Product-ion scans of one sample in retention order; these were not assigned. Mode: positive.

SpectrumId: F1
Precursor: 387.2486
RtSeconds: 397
x: [135.1149, 143.0788, 149.0998, 174.9957, 177.1614, 178.0951, 179.0713, 201.1026, 217.1135, 223.1433, 249.0897, 256.1343, 257.1483, 276.0954, 277.2083, 285.1439, 309.1786, 319.2245, 328.8684, 345.1837, 345.2557, 353.1217, 368.2139, 371.2526, 374.2575, 385.2387, 385.2906, 387.2498]
ab: [4, 4, 5, 4, 5, 5, 6, 5, 8, 5, 5, 5, 5, 6, 5, 5, 14, 19, 6, 5, 5, 6, 6, 5, 5, 12, 7, 100]

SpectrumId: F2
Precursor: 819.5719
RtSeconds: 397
x: [129.9777, 168.0390, 249.1446, 262.9091, 319.2247, 363.2501, 364.2520, 365.2569, 381.2242, 475.1182, 479.1438, 479.3115, 480.3151, 581.4290]
ab: [3, 3, 6, 3, 4, 100, 26, 4, 3, 3, 3, 39, 14, 3]

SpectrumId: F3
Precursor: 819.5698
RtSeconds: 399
x: [153.1293, 245.0227, 299.1588, 305.1786, 319.2190, 320.2234, 335.1822, 337.9573, 356.8979, 363.2468, 364.2483, 365.2575, 383.2007, 399.1266, 443.1376, 475.1267, 479.3144, 480.3122, 481.3351, 484.3159, 485.1723, 520.2086, 527.3713, 530.3306, 544.8947, 575.8129, 761.4175, 816.5322]
ab: [11, 8, 8, 11, 30, 14, 9, 8, 8, 100, 33, 10, 8, 8, 8, 8, 44, 28, 12, 8, 9, 9, 17, 9, 9, 8, 8, 11]

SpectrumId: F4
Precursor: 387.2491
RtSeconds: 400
x: [140.9891, 141.0741, 151.1287, 153.0679, 163.1498, 179.1033, 187.1071, 219.1065, 224.0154, 229.1986, 239.0869, 265.1083, 270.2369, 275.2000, 279.2429, 299.1796, 302.1753, 309.1835, 315.2393, 319.2246, 320.2270, 329.2512, 384.2264, 385.1281, 385.1774, 385.2351, 385.2846, 387.2503]
ab: [3, 2, 3, 3, 3, 3, 2, 2, 2, 3, 3, 2, 3, 2, 3, 2, 3, 3, 3, 12, 5, 3, 2, 2, 2, 8, 4, 100]

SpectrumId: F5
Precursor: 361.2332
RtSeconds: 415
x: [107.0830, 116.9949, 133.0661, 158.9646, 192.1087, 200.0316, 203.1060, 206.0895, 207.9997, 221.1233, 235.1264, 239.1854, 245.0790, 250.2156, 259.1214, 268.9200, 283.8013, 287.0832, 294.8714, 297.1314, 298.2303, 302.1684, 311.6838, 317.1966, 327.1923, 345.2078, 359.2245, 361.2355]
ab: [5, 8, 6, 6, 6, 7, 6, 6, 6, 6, 6, 8, 6, 6, 6, 6, 6, 6, 6, 7, 6, 8, 6, 8, 6, 6, 14, 100]

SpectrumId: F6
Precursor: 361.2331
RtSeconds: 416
x: [122.9504, 124.0807, 136.0885, 136.1117, 151.0726, 164.0817, 165.0315, 175.1460, 177.0900, 184.1649, 185.1386, 194.0530, 205.1592, 210.0400, 210.0832, 237.1644, 278.9638, 280.0685, 281.1387, 286.3101, 317.2074, 319.0143, 320.2063, 329.2406, 329.7175, 341.2698, 359.2190, 361.2355]
ab: [5, 4, 5, 5, 5, 5, 5, 8, 5, 5, 6, 5, 5, 5, 5, 5, 5, 6, 5, 9, 5, 5, 5, 5, 5, 5, 16, 100]

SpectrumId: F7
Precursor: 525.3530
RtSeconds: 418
x: [117.0705, 123.1140, 181.1016, 220.9432, 241.1198, 263.1680, 330.1843, 365.2608, 366.1934, 409.2834, 423.2356, 430.9023, 444.8373, 462.3078, 463.3208, 464.3159, 479.3166, 481.2648, 481.3346, 482.3273, 489.2927, 507.3438, 508.3516, 509.3569, 522.5988, 523.3926, 523.6154, 525.3539]
ab: [9, 10, 10, 9, 9, 9, 10, 10, 8, 10, 9, 9, 9, 12, 19, 19, 23, 11, 15, 13, 9, 79, 54, 19, 23, 11, 13, 100]

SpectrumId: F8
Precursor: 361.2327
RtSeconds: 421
x: [109.0986, 117.0682, 135.0573, 136.1280, 137.1307, 169.0392, 186.1393, 196.1158, 214.0658, 224.9311, 226.9469, 257.7841, 261.2372, 268.1147, 271.1574, 273.1603, 281.2370, 286.3159, 291.8887, 317.0870, 323.8960, 325.6931, 343.2669, 344.2769, 358.3683, 359.1500, 359.2189, 361.2337]
ab: [5, 10, 5, 5, 7, 5, 6, 6, 7, 5, 9, 6, 8, 6, 6, 7, 5, 13, 6, 6, 7, 5, 8, 8, 6, 10, 77, 100]

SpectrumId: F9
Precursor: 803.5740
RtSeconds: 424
x: [194.9386, 201.9896, 308.1209, 317.2012, 342.2046, 343.1847, 343.2253, 344.2253, 345.2408, 346.2456, 347.1889, 347.2494, 386.2544, 476.8397, 477.3080, 481.3277, 499.3372, 511.3752, 512.3995, 515.2960, 534.2164, 566.6617, 601.0536, 612.4077, 752.3187, 788.5735, 789.0598, 800.4656]
ab: [5, 5, 6, 8, 5, 5, 6, 11, 100, 37, 6, 12, 5, 6, 5, 11, 6, 8, 7, 7, 5, 6, 6, 5, 6, 6, 5, 5]

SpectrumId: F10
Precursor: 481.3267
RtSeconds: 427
x: [121.0289, 138.1391, 148.0540, 159.1099, 183.1154, 201.1257, 203.1454, 210.1146, 232.1365, 236.9984, 240.2174, 251.1417, 371.1947, 394.1123, 401.3132, 403.2591, 405.3135, 420.3116, 439.3147, 447.3299, 448.3225, 449.2973, 463.3152, 464.3173, 465.3279, 479.2238, 479.3175, 481.3276]
ab: [5, 4, 4, 4, 4, 4, 4, 4, 4, 4, 5, 4, 4, 4, 5, 4, 5, 5, 16, 5, 5, 4, 39, 16, 11, 5, 12, 100]

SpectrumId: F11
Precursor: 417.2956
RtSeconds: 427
x: [101.9113, 168.0905, 176.2115, 179.1057, 180.2128, 221.9881, 229.0627, 239.1604, 248.9732, 291.1608, 292.1693, 293.1680, 294.1332, 305.2446, 307.1497, 315.2307, 357.1572, 357.6652, 359.1438, 360.8567, 370.1754, 394.1834, 395.2279, 410.7692, 414.3023, 415.1846, 415.2630, 417.2975]
ab: [7, 6, 6, 5, 5, 6, 6, 5, 6, 6, 6, 6, 5, 5, 6, 5, 6, 5, 8, 5, 6, 6, 7, 7, 6, 6, 8, 100]

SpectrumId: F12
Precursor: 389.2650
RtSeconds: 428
x: [104.9719, 110.1319, 146.8336, 157.0977, 161.1323, 172.0356, 212.1245, 233.0167, 236.0067, 237.1486, 275.2029, 291.1624, 307.1252, 308.1551, 309.1061, 310.1182, 313.1750, 324.1246, 325.2112, 327.2279, 342.8078, 349.1680, 351.3061, 360.2142, 381.0451, 386.2612, 387.2490, 389.2653]
ab: [3, 2, 2, 3, 2, 2, 3, 2, 2, 2, 2, 2, 3, 2, 2, 3, 2, 2, 2, 2, 3, 2, 2, 2, 2, 3, 41, 100]

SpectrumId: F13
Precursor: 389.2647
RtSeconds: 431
x: [82.9611, 213.0182, 214.9194, 215.1762, 219.2123, 221.9940, 229.1049, 244.1541, 257.1831, 261.0272, 263.1252, 266.1817, 269.1188, 274.1310, 307.0729, 311.7678, 319.2199, 327.2306, 332.0412, 341.2141, 347.6783, 350.9331, 357.2551, 369.1805, 375.3014, 387.1732, 387.2468, 389.2664]
ab: [3, 2, 3, 3, 2, 2, 3, 2, 2, 2, 2, 3, 2, 3, 2, 3, 5, 3, 2, 3, 3, 2, 2, 2, 3, 2, 12, 100]

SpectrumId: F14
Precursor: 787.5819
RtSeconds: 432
x: [345.2379, 345.2998, 346.2403, 463.3351, 465.3320, 466.3356, 467.3386, 468.3428]
ab: [16, 4, 5, 3, 100, 31, 9, 3]

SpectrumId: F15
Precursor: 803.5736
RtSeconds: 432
x: [163.1039, 250.9967, 267.1047, 286.1596, 317.2068, 319.1097, 344.2761, 344.9855, 345.2363, 346.2350, 347.2447, 347.2887, 361.1870, 361.2339, 363.2487, 403.2166, 430.9175, 465.3324, 466.3346, 467.3437, 481.3105, 482.3230, 496.3412, 503.2218, 521.2530, 665.7538, 717.6881, 743.0866]
ab: [7, 7, 9, 7, 7, 7, 9, 7, 65, 27, 11, 7, 7, 16, 7, 8, 8, 100, 30, 25, 16, 7, 12, 7, 7, 7, 7, 7]

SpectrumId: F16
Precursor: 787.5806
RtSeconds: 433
x: [217.0871, 317.2043, 345.2405, 346.2446, 347.2600, 443.2257, 465.3344, 466.3377, 467.3400, 478.3252, 495.3429, 522.7222, 578.7300]
ab: [4, 3, 13, 8, 5, 3, 100, 31, 14, 3, 5, 3, 3]

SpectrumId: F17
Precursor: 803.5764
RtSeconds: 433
x: [137.0979, 158.9795, 175.1327, 191.1057, 226.9482, 304.0880, 317.2035, 325.2402, 332.1394, 345.2401, 347.2540, 348.2614, 350.0019, 350.8998, 357.1387, 361.2310, 362.2454, 364.2412, 409.8705, 416.2942, 465.3366, 466.3408, 467.3387, 477.2975, 481.2999, 523.3412, 688.7772, 729.6498]
ab: [9, 7, 6, 6, 6, 6, 6, 9, 6, 22, 12, 8, 8, 6, 6, 22, 11, 7, 6, 6, 100, 41, 6, 9, 9, 6, 6, 7]

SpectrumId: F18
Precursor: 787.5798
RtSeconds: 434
x: [116.0154, 181.0773, 201.7780, 293.0971, 309.2468, 330.1298, 330.9331, 345.2370, 346.2110, 347.2564, 347.3044, 361.2395, 363.2033, 364.8764, 369.2502, 378.3235, 389.2593, 397.1933, 465.2146, 465.3343, 466.3349, 468.3450, 481.3386, 504.3353, 511.3861, 613.3044, 709.2899, 756.0189]
ab: [9, 7, 7, 8, 9, 8, 6, 20, 6, 21, 8, 6, 6, 12, 8, 7, 7, 7, 8, 100, 36, 8, 7, 8, 7, 7, 6, 7]

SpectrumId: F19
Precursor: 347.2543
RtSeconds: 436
x: [267.1953, 285.2172, 345.2410, 347.2566]
ab: [4, 3, 90, 100]

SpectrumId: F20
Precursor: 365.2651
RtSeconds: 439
x: [149.0920, 177.1243, 194.1241, 205.0822, 223.1318, 226.9525, 235.1304, 248.1640, 262.1584, 263.1608, 264.1637, 273.1808, 286.3076, 287.3133, 289.2473, 290.2560, 294.2497, 303.2314, 326.1636, 328.0570, 331.2580, 338.8657, 347.2515, 352.7966, 359.7692, 362.2373, 363.2482, 365.2652]
ab: [9, 6, 5, 4, 5, 4, 5, 5, 5, 53, 18, 5, 20, 8, 6, 5, 4, 5, 4, 4, 7, 4, 6, 5, 4, 9, 13, 100]

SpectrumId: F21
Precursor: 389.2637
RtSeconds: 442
x: [117.0704, 118.9797, 125.0605, 136.9327, 149.0229, 159.0777, 209.1411, 215.1534, 221.1147, 222.1773, 245.1112, 255.0687, 272.1087, 273.1439, 278.2032, 290.2141, 309.1909, 317.9808, 319.7330, 331.1856, 341.1821, 343.2232, 344.2280, 348.2472, 348.3215, 386.2896, 387.2487, 389.2657]
ab: [1, 2, 2, 2, 3, 2, 2, 1, 2, 2, 3, 1, 2, 2, 2, 1, 2, 2, 2, 2, 2, 10, 2, 2, 2, 2, 7, 100]

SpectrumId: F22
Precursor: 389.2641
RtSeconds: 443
x: [113.0187, 133.1007, 179.8341, 184.9005, 216.1091, 221.1790, 225.0924, 236.1551, 244.1050, 245.1144, 257.1138, 257.1902, 277.9476, 281.8736, 294.0077, 307.2202, 317.2076, 337.6544, 342.1862, 343.2241, 344.2287, 348.6893, 365.9189, 366.4407, 374.3005, 386.2896, 387.2476, 389.2667]
ab: [2, 3, 2, 2, 3, 3, 2, 3, 2, 4, 5, 3, 2, 2, 2, 2, 3, 2, 2, 6, 3, 2, 2, 2, 3, 2, 3, 100]

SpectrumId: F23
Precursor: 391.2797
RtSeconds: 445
x: [125.0602, 149.0244, 152.0746, 177.0210, 179.1298, 194.9327, 220.1643, 243.9553, 250.1796, 251.1482, 251.1829, 257.9403, 262.1792, 263.1816, 274.1575, 293.2397, 314.1729, 317.1078, 326.1633, 327.6891, 343.2230, 347.2612, 351.1459, 373.3416, 374.2959, 375.3012, 389.2645, 391.2809]
ab: [2, 3, 2, 2, 2, 2, 4, 2, 3, 2, 2, 3, 8, 4, 2, 2, 2, 2, 2, 2, 4, 2, 2, 2, 3, 4, 56, 100]

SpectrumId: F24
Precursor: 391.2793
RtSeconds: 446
x: [127.1142, 136.0745, 141.9739, 161.0996, 163.1117, 192.1142, 197.1359, 221.1699, 237.0968, 245.1132, 247.2555, 250.1808, 256.9728, 261.1726, 262.1783, 263.1818, 285.1507, 290.2076, 311.2588, 318.2057, 323.2575, 335.1606, 335.1934, 343.2251, 374.3018, 388.3298, 389.2650, 391.2815]
ab: [3, 3, 3, 4, 3, 3, 3, 6, 3, 3, 3, 4, 4, 5, 11, 3, 3, 3, 3, 3, 4, 4, 3, 3, 4, 4, 33, 100]

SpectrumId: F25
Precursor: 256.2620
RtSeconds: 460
x: [95.0875, 102.0882, 116.1056, 118.9577, 134.9645, 142.0118, 147.1208, 179.8898, 199.0699, 205.9836, 215.1442, 217.1369, 232.1427, 237.1794, 239.1452, 247.1239, 256.2632]
ab: [3, 3, 4, 4, 4, 4, 4, 5, 3, 3, 4, 4, 4, 3, 3, 5, 100]

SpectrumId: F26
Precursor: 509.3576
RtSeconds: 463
x: [109.0632, 155.0741, 181.0211, 204.1826, 206.0811, 210.0804, 221.1117, 226.9480, 242.1560, 257.1709, 283.1816, 304.8994, 369.9120, 371.9552, 377.7276, 386.9979, 413.2142, 415.2032, 429.2509, 465.3347, 467.3494, 468.3586, 469.6812, 473.1946, 507.2777, 507.3363, 507.8097, 509.3595]
ab: [2, 2, 2, 2, 2, 2, 2, 2, 2, 3, 2, 3, 2, 2, 3, 2, 2, 2, 2, 2, 7, 4, 2, 2, 2, 9, 2, 100]

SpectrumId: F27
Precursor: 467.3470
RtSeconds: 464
x: [90.9778, 102.0664, 127.0337, 189.1138, 218.1563, 225.1612, 235.1521, 252.9562, 262.9484, 271.0527, 302.8439, 317.1014, 322.2221, 325.2589, 336.8833, 355.1375, 368.1230, 404.8781, 405.3147, 409.3540, 409.9117, 421.1866, 422.8752, 427.1549, 450.3365, 452.7684, 465.3351, 467.3503]
ab: [3, 3, 3, 3, 3, 3, 3, 4, 3, 3, 4, 3, 3, 3, 3, 3, 3, 3, 3, 5, 3, 3, 4, 3, 3, 3, 15, 100]

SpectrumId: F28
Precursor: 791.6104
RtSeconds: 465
x: [160.1162, 229.1177, 279.0605, 287.2422, 309.9895, 327.9278, 338.8698, 342.2122, 343.2266, 345.2411, 347.1677, 347.2552, 347.9688, 348.2553, 349.1989, 349.2651, 350.2578, 365.1428, 455.3002, 467.3507, 468.3463, 476.3304, 501.3632, 515.7752, 688.3661, 723.3159, 743.2191, 747.8057]
ab: [6, 6, 6, 6, 6, 6, 6, 6, 6, 11, 7, 100, 7, 32, 6, 9, 7, 6, 6, 28, 16, 6, 6, 6, 8, 7, 6, 6]

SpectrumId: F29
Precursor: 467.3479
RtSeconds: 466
x: [141.0035, 149.1366, 158.0752, 167.1505, 170.1098, 173.1344, 191.8360, 238.1527, 245.2944, 265.1574, 285.1360, 293.2405, 294.8377, 313.2747, 341.3033, 374.2237, 380.7899, 391.3250, 395.2398, 398.2617, 400.9509, 436.0905, 445.8789, 464.3116, 464.7814, 465.2664, 465.3338, 467.3511]
ab: [1, 1, 1, 1, 1, 1, 1, 1, 1, 1, 1, 1, 1, 1, 1, 1, 1, 1, 1, 1, 1, 1, 1, 2, 2, 2, 5, 100]

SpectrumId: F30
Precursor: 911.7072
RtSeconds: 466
x: [281.1357, 288.9313, 294.1580, 300.1173, 371.2674, 391.2935, 409.7304, 439.3593, 463.3280, 464.3096, 465.3344, 466.2716, 467.2778, 467.3498, 467.5302, 468.3508, 470.3806, 485.3620, 501.3365, 504.8856, 508.3849, 569.3278, 585.1844, 629.8732, 752.5211, 773.3009, 909.5626, 911.7065]
ab: [5, 5, 5, 5, 5, 4, 4, 6, 5, 5, 4, 5, 4, 100, 5, 44, 5, 5, 4, 5, 6, 4, 4, 5, 4, 4, 6, 10]

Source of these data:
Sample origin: Cyanobacteria
MS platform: maXis
Preparation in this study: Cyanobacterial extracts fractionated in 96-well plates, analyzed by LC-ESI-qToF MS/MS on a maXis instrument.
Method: LC-ESI-qToF MS/MS, maXis
Title: Cyanobacteria
Repository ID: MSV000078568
